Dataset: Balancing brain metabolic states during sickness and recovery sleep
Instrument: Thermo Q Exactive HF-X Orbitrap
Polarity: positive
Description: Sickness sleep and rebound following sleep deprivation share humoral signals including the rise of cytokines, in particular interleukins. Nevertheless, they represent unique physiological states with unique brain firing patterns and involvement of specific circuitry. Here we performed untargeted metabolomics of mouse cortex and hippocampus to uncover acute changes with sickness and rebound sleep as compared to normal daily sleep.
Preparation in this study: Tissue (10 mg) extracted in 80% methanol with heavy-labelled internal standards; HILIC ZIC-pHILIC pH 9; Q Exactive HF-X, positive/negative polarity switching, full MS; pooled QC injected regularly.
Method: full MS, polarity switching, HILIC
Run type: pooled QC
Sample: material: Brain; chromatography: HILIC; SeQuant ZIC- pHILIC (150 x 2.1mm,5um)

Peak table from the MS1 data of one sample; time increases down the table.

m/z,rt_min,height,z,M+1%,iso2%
176.9667,15.00,7.4e5,-,-,-
104.0705,15.02,5.0e6,-,-,-
132.1018,15.02,2.3e6,-,-,-
128.1069,15.07,1.6e6,-,-,-
194.0024,15.09,3.3e5,-,-,-
176.9898,15.11,7.9e5,-,-,-
176.9669,15.15,8.5e5,-,-,-
728.8064,15.15,8.4e5,-,-,-
352.9236,15.15,5.3e5,-,-,-
212.0898,15.15,4.7e5,-,-,-
212.1210,15.15,2.9e5,-,-,-
193.9932,15.17,3.6e5,-,-,-
171.1128,15.20,2.8e6,-,-,-
132.1019,15.20,2.5e6,-,-,-
124.0869,15.20,1.5e6,-,-,-
176.9525,15.20,7.1e5,-,-,-
193.9754,15.20,2.9e5,-,-,-
176.9674,15.26,9.5e5,-,-,-
176.9904,15.26,7.7e5,-,-,-
176.9510,15.26,5.8e5,-,-,-
212.0895,15.26,4.9e5,-,-,-
193.9931,15.26,4.5e5,-,-,-
212.1193,15.26,3.6e5,-,-,-
104.0705,15.28,5.3e6,-,-,-
176.9758,15.28,8.7e5,-,-,-
212.1010,15.28,4.4e5,-,-,-
194.0030,15.28,3.5e5,-,-,-
352.9893,15.28,3.0e5,-,-,-
194.0193,15.28,2.8e5,-,-,-
352.9478,15.30,4.6e5,-,-,-
135.1015,15.34,3.5e6,-,-,-
122.0811,15.34,2.8e6,-,-,-
193.9765,15.34,2.9e5,-,-,-
212.0693,15.35,3.4e5,-,-,-
352.8794,15.35,2.8e5,-,-,-
132.1019,15.37,2.4e6,-,-,-
352.9877,15.41,2.8e5,-,-,-
176.9528,15.47,6.9e5,-,-,-
352.8830,15.47,2.8e5,-,-,-
98.9841,15.49,1.4e6,-,-,-
136.0618,15.50,2.4e6,-,-,-
176.9671,15.50,7.7e5,-,-,-
352.9230,15.50,5.4e5,-,-,-
212.1022,15.50,2.8e5,-,-,-
130.0499,15.52,2.8e6,-,-,-
176.9514,15.52,7.2e5,-,-,-
176.9669,15.54,9.9e5,-,-,-
176.9785,15.58,3.9e5,-,-,-
114.0662,15.60,5.3e6,-,-,-
176.9527,15.60,6.5e5,-,-,-
119.0855,15.60,3.6e5,-,-,-
212.0708,15.60,3.0e5,-,-,-
352.8813,15.60,2.6e5,-,-,-
104.0705,15.62,5.2e6,-,-,-
122.0811,15.62,2.8e6,-,-,-
152.1281,15.62,2.0e6,-,-,-
214.9270,15.62,4.8e5,-,-,-
177.0544,15.64,2.0e6,-,-,-
98.9841,15.64,1.4e6,-,-,-
176.9672,15.64,7.4e5,-,-,-
235.9662,15.64,6.0e5,-,-,-
176.9510,15.64,5.4e5,-,-,-
193.9929,15.64,3.1e5,-,-,-
136.0617,15.65,2.5e6,-,-,-
212.0898,15.65,4.4e5,-,-,-
217.9977,15.67,5.4e6,1,4,-
132.1019,15.67,2.7e6,-,-,-
902.8094,15.69,4.8e5,-,-,-
550.8805,15.71,3.9e6,1,3,3
726.8453,15.71,1.3e6,-,-,-
416.8728,15.71,2.9e5,-,-,-
924.7907,15.73,4.9e5,-,-,-
574.8261,15.73,4.0e5,-,-,-
396.8863,15.73,2.5e5,-,-,-
572.8623,15.75,3.3e6,1,5,4
748.8266,15.75,1.0e6,-,-,-
128.9531,15.75,7.1e5,-,-,-
176.9768,15.75,5.8e5,-,-,-
946.7723,15.75,3.3e5,-,-,-
239.9795,15.75,2.6e5,-,-,-
396.8987,15.77,5.8e6,1,2,2
594.8443,15.77,2.3e6,-,-,-
770.8084,15.77,8.5e5,-,-,-
792.7906,15.77,8.1e5,-,-,-
176.9908,15.77,4.6e5,-,-,-
116.0818,15.77,2.9e5,-,-,-
418.8805,15.79,4.4e6,-,-,-
616.8262,15.79,1.8e6,-,-,-
814.7724,15.79,6.4e5,-,-,-
202.9245,15.79,3.7e5,-,-,-
440.8625,15.80,3.7e6,-,-,-
462.8444,15.80,2.9e6,-,-,-
638.8083,15.80,1.7e6,-,-,-
660.7903,15.80,1.3e6,-,-,-
682.7723,15.80,1.1e6,-,-,-
261.9614,15.80,8.3e5,-,-,-
858.7356,15.80,5.5e5,-,-,-
836.7543,15.80,5.0e5,-,-,-
880.7179,15.80,4.4e5,-,-,-
902.6997,15.80,3.8e5,-,-,-
484.8264,15.82,1.4e6,-,-,-
546.8268,15.82,9.2e5,-,-,-
506.8083,15.82,6.6e5,-,-,-
766.7543,15.82,5.4e5,-,-,-
704.7539,15.82,5.2e5,-,-,-
630.8092,15.82,5.1e5,-,-,-
568.8085,15.82,4.5e5,-,-,-
326.8989,15.82,3.1e5,-,-,-
264.8988,15.84,6.0e6,-,-,-
286.8806,15.84,4.3e6,-,-,-
410.8813,15.84,7.4e5,-,-,-
348.8809,15.84,6.5e5,-,-,-
590.7905,15.84,5.9e5,-,-,-
696.7554,15.84,3.5e5,-,-,-
736.7730,15.84,3.2e5,-,-,-
612.7725,15.84,3.1e5,-,-,-
718.7366,15.84,2.9e5,-,-,-
652.7910,15.84,2.7e5,-,-,-
674.7733,15.84,2.7e5,-,-,-
326.8731,15.86,2.6e6,-,-,-
392.8447,15.86,2.3e6,-,-,-
432.8372,15.86,1.2e6,-,-,-
370.8628,15.86,7.3e5,-,-,-
560.8093,15.86,6.2e5,-,-,-
494.8634,15.86,5.8e5,-,-,-
666.7734,15.86,5.3e5,-,-,-
684.8100,15.86,5.2e5,-,-,-
644.7914,15.86,4.8e5,-,-,-
578.8459,15.86,4.8e5,-,-,-
538.8274,15.86,4.8e5,-,-,-
516.8456,15.86,4.5e5,-,-,-
454.8450,15.86,4.1e5,-,-,-
476.8271,15.86,4.1e5,-,-,-
622.8095,15.86,4.0e5,-,-,-
600.8278,15.86,3.8e5,-,-,-
706.7916,15.86,3.6e5,-,-,-
432.8631,15.86,3.2e5,-,-,-
768.7921,15.86,3.1e5,-,-,-
662.8283,15.86,2.8e5,-,-,-
647.8372,15.88,3.1e5,-,-,-
516.8198,15.88,2.6e5,-,-,-
582.7911,15.90,4.1e5,-,-,-
750.7554,15.90,3.0e5,-,-,-
538.8016,15.92,3.9e5,-,-,-
711.8097,15.92,3.1e5,-,-,-
669.8194,15.92,3.0e5,-,-,-
658.8279,15.92,2.9e5,-,-,-
498.8087,15.94,5.2e5,-,-,-
212.0326,15.94,4.9e5,-,-,-
688.7553,15.94,3.8e5,-,-,-
753.8014,15.94,3.5e5,-,-,-
758.8201,15.94,3.4e5,-,-,-
742.8104,15.94,2.8e5,-,-,-
492.8237,15.94,2.7e5,-,-,-
663.8467,15.95,5.0e5,-,-,-
604.7729,15.95,3.5e5,-,-,-
472.8272,15.95,3.5e5,-,-,-
282.9092,15.95,2.9e5,-,-,-
842.8015,15.95,2.8e5,-,-,-
689.8284,15.95,2.7e5,-,-,-
318.8997,15.97,3.7e6,1,4,-
106.9715,15.97,3.0e6,-,-,-
105.0423,15.97,3.0e6,-,-,-
252.9281,15.97,1.4e6,-,-,-
128.9559,15.97,1.2e6,-,-,-
658.7740,15.97,1.1e6,-,-,-
548.8646,15.97,1.1e6,-,-,-
442.9004,15.97,7.2e5,-,-,-
128.9572,15.97,5.7e5,-,-,-
674.8380,15.97,5.0e5,-,-,-
147.9980,15.97,4.8e5,-,-,-
698.7923,15.97,4.7e5,-,-,-
698.7667,15.97,4.2e5,-,-,-
694.8470,15.97,4.2e5,-,-,-
643.8377,15.97,3.8e5,-,-,-
541.8191,15.97,3.8e5,-,-,-
413.8598,15.97,3.3e5,-,-,-
804.7565,15.97,3.3e5,-,-,-
128.9459,15.97,3.3e5,-,-,-
782.7746,15.97,2.7e5,-,-,-
707.8109,15.97,2.5e5,-,-,-
623.8284,15.97,2.5e5,-,-,-
296.9178,15.99,3.8e6,-,-,-
486.8383,15.99,3.6e6,1,4,-
552.8100,15.99,3.1e6,1,6,-
208.9384,15.99,2.9e6,-,-,-
358.9181,15.99,2.5e6,-,-,-
380.8999,15.99,2.1e6,-,-,-
526.8827,15.99,1.9e6,-,-,-
212.9357,15.99,1.9e6,-,-,-
424.8638,15.99,1.5e6,-,-,-
592.8025,15.99,1.4e6,-,-,-
402.8820,15.99,1.4e6,-,-,-
632.8468,15.99,1.2e6,-,-,-
716.8286,15.99,1.0e6,-,-,-
486.8641,15.99,9.9e5,-,-,-
508.8463,15.99,9.1e5,-,-,-
530.8281,15.99,9.0e5,-,-,-
592.8282,15.99,8.5e5,-,-,-
570.8463,15.99,8.1e5,-,-,-
464.8824,15.99,7.6e5,-,-,-
636.7922,15.99,7.5e5,-,-,-
654.8285,15.99,7.3e5,-,-,-
614.8102,15.99,7.0e5,-,-,-
621.8559,15.99,6.7e5,-,-,-
738.8109,15.99,6.0e5,-,-,-
358.8921,15.99,5.8e5,-,-,-
393.8637,15.99,5.5e5,-,-,-
499.8277,15.99,4.7e5,-,-,-
157.0835,15.99,4.6e5,-,-,-
705.8382,15.99,4.4e5,-,-,-
435.8548,15.99,4.3e5,-,-,-
590.8555,15.99,4.3e5,-,-,-
696.8197,15.99,4.2e5,-,-,-
466.8420,15.99,4.1e5,-,-,-
685.8282,15.99,4.1e5,-,-,-
601.8464,15.99,3.9e5,-,-,-
612.8377,15.99,3.6e5,-,-,-
769.8105,15.99,3.4e5,-,-,-
585.8369,15.99,3.3e5,-,-,-
665.8194,15.99,3.3e5,-,-,-
539.8461,15.99,3.2e5,-,-,-
559.8557,15.99,3.2e5,-,-,-
528.8555,15.99,2.9e5,-,-,-
517.8648,15.99,2.7e5,-,-,-
461.8364,15.99,2.7e5,-,-,-
837.7838,15.99,2.5e5,-,-,-
274.9358,16.01,4.4e6,1,4,3
800.8113,16.01,6.3e5,-,-,-
610.8649,16.01,5.9e5,-,-,-
676.8106,16.01,5.7e5,-,-,-
579.8645,16.01,5.0e5,-,-,-
314.9023,16.01,4.5e5,-,-,-
884.7936,16.01,4.1e5,-,-,-
720.7743,16.01,3.4e5,-,-,-
747.8289,16.01,3.4e5,-,-,-
906.7755,16.01,3.3e5,-,-,-
727.8199,16.01,3.2e5,-,-,-
822.7934,16.01,3.1e5,-,-,-
700.8192,16.03,3.0e5,-,-,-
283.9433,16.03,2.9e5,-,-,-
234.0769,16.05,2.6e6,-,-,-
128.9411,16.05,1.3e6,-,-,-
128.9664,16.07,2.9e5,-,-,-
78.9556,16.09,5.6e6,-,-,-
568.7837,16.09,6.3e5,-,-,-
396.8740,16.09,3.5e5,-,-,-
608.7759,16.09,2.9e5,-,-,-
564.8384,16.09,2.8e5,-,-,-
86.9086,16.09,2.7e5,-,-,-
250.8914,16.10,4.7e6,-,-,-
290.8838,16.10,3.4e6,-,-,-
356.8554,16.10,2.0e6,-,-,-
396.8480,16.10,1.4e6,-,-,-
462.8196,16.10,9.9e5,-,-,-
312.8916,16.10,7.1e5,-,-,-
84.9112,16.10,6.7e5,-,-,-
502.8120,16.10,5.9e5,-,-,-
334.8735,16.10,5.6e5,-,-,-
408.8185,16.10,4.5e5,-,-,-
228.9096,16.10,3.5e5,-,-,-
542.8566,16.10,3.1e5,-,-,-
448.8110,16.10,2.9e5,-,-,-
268.9019,16.10,2.8e5,-,-,-
252.8894,16.10,2.8e5,-,-,-
440.8377,16.10,2.7e5,-,-,-
280.8726,16.12,1.5e6,-,-,-
302.8544,16.12,7.5e5,-,-,-
412.8218,16.12,7.3e5,-,-,-
478.7936,16.12,6.6e5,-,-,-
342.8469,16.12,5.2e5,-,-,-
290.9096,16.12,5.0e5,-,-,-
224.9122,16.12,4.4e5,-,-,-
518.7859,16.12,4.1e5,-,-,-
186.9179,16.12,3.7e5,-,-,-
374.8920,16.12,3.3e5,-,-,-
266.8653,16.14,3.1e6,-,-,-
258.8907,16.14,2.3e6,-,-,-
306.8577,16.14,1.9e6,-,-,-
372.8293,16.14,1.1e6,-,-,-
80.9537,16.14,7.8e5,-,-,-
318.8282,16.14,6.9e5,-,-,-
428.7958,16.14,6.1e5,-,-,-
494.7675,16.14,6.0e5,-,-,-
358.8207,16.14,4.4e5,-,-,-
268.8634,16.14,3.3e5,-,-,-
350.8473,16.14,2.9e5,-,-,-
308.8559,16.14,2.5e5,-,-,-
200.8937,16.16,4.1e6,-,-,-
236.9088,16.16,3.6e6,-,-,-
322.8316,16.16,1.5e6,-,-,-
122.9454,16.16,1.1e6,-,-,-
296.8464,16.16,9.7e5,-,-,-
388.8032,16.16,8.9e5,-,-,-
202.8918,16.16,5.3e5,-,-,-
444.7698,16.16,5.1e5,-,-,-
306.8836,16.16,4.2e5,-,-,-
328.8653,16.16,4.1e5,-,-,-
366.8214,16.16,3.4e5,-,-,-
374.7947,16.16,3.2e5,-,-,-
324.8297,16.16,2.7e5,-,-,-
282.8392,16.18,3.0e6,-,-,-
274.8645,16.18,2.0e6,-,-,-
404.7771,16.18,8.7e5,-,-,-
284.8372,16.18,5.6e5,-,-,-
334.8021,16.18,5.2e5,-,-,-
344.8395,16.18,3.8e5,-,-,-
460.7436,16.18,3.6e5,-,-,-
390.7683,16.18,2.9e5,-,-,-
276.8626,16.18,2.9e5,-,-,-
338.8055,16.20,1.2e6,-,-,-
312.8203,16.20,9.8e5,-,-,-
420.7510,16.20,7.8e5,-,-,-
260.8573,16.20,4.9e5,-,-,-
382.7952,16.20,4.0e5,-,-,-
558.6630,16.20,3.4e5,-,-,-
422.7488,16.20,3.3e5,-,-,-
340.8036,16.20,3.1e5,-,-,-
94.9361,16.20,2.8e5,-,-,-
606.7519,16.20,2.6e5,-,-,-
298.8131,16.22,4.1e6,-,-,-
216.8676,16.22,3.8e6,-,-,-
300.8112,16.22,1.1e6,-,-,-
322.8575,16.22,7.8e5,-,-,-
218.8657,16.22,7.3e5,-,-,-
360.8133,16.22,5.9e5,-,-,-
350.7761,16.22,5.3e5,-,-,-
356.7775,16.22,5.2e5,-,-,-
460.7694,16.22,3.3e5,-,-,-
476.7177,16.22,3.0e5,-,-,-
406.7424,16.22,3.0e5,-,-,-
522.7699,16.22,2.7e5,-,-,-
354.7794,16.24,1.5e6,-,-,-
436.7250,16.24,9.4e5,-,-,-
398.7692,16.24,4.9e5,-,-,-
622.7260,16.24,4.2e5,-,-,-
422.8137,16.24,4.2e5,-,-,-
438.7230,16.24,3.8e5,-,-,-
536.6816,16.24,2.5e5,-,-,-
176.8706,16.25,5.1e5,-,-,-
492.6915,16.25,4.7e5,-,-,-
176.8952,16.25,3.4e5,-,-,-
574.6369,16.25,3.2e5,-,-,-
494.6894,16.25,2.5e5,-,-,-
79.9896,16.27,5.3e6,1,2,9
232.8415,16.27,3.9e6,-,-,-
338.8314,16.27,2.9e6,-,-,-
276.8312,16.27,1.5e6,-,-,-
180.8713,16.27,1.1e6,-,-,-
638.6998,16.27,9.9e5,-,-,-
243.9804,16.27,9.4e5,-,-,-
140.9174,16.27,8.5e5,-,-,-
340.8295,16.27,8.1e5,-,-,-
378.7854,16.27,5.9e5,-,-,-
198.9226,16.27,4.5e5,-,-,-
278.8293,16.27,3.7e5,-,-,-
478.7415,16.27,3.7e5,-,-,-
416.7410,16.27,3.6e5,-,-,-
370.7533,16.29,2.4e6,-,-,-
376.7872,16.29,1.6e6,-,-,-
438.7875,16.29,1.2e6,-,-,-
238.8754,16.29,1.2e6,-,-,-
254.8807,16.29,1.0e6,-,-,-
292.8365,16.29,9.2e5,-,-,-
476.7435,16.29,8.3e5,-,-,-
538.7437,16.29,5.9e5,-,-,-
576.6995,16.29,5.5e5,1,31,55
676.6556,16.29,5.5e5,1,20,60
146.1651,16.29,5.3e5,-,-,-
232.0401,16.29,5.1e5,-,-,-
592.6089,16.29,3.6e5,-,-,-
98.9257,16.29,3.3e5,-,-,-
510.6633,16.29,2.9e5,-,-,-
776.6115,16.29,2.7e5,-,-,-
288.0063,16.29,2.5e5,-,-,-
316.7851,16.31,2.2e6,-,-,-
452.6988,16.31,1.3e6,-,-,-
234.8396,16.31,9.8e5,-,-,-
372.7514,16.31,9.6e5,-,-,-
454.6969,16.31,6.7e5,-,-,-
508.6656,16.31,5.3e5,-,-,-
514.6993,16.31,5.1e5,-,-,-
590.6110,16.31,4.7e5,-,-,-
277.0945,16.31,3.7e5,-,-,-
540.7418,16.31,3.0e5,-,-,-
318.7831,16.31,3.0e5,-,-,-
554.6533,16.31,2.7e5,-,-,-
130.0498,16.33,2.5e6,-,-,-
176.8800,16.33,5.5e5,-,-,-
640.6979,16.33,5.1e5,-,-,-
440.7856,16.33,4.1e5,-,-,-
738.6560,16.33,2.8e5,-,-,-
414.7430,16.35,7.6e5,-,-,-
552.6552,16.35,4.2e5,-,-,-
176.8936,16.35,3.5e5,-,-,-
614.6553,16.35,3.0e5,-,-,-
690.6628,16.37,3.6e5,-,-,-
368.7482,16.37,3.5e5,-,-,-
590.7069,16.37,3.2e5,-,-,-
428.7505,16.37,3.2e5,-,-,-
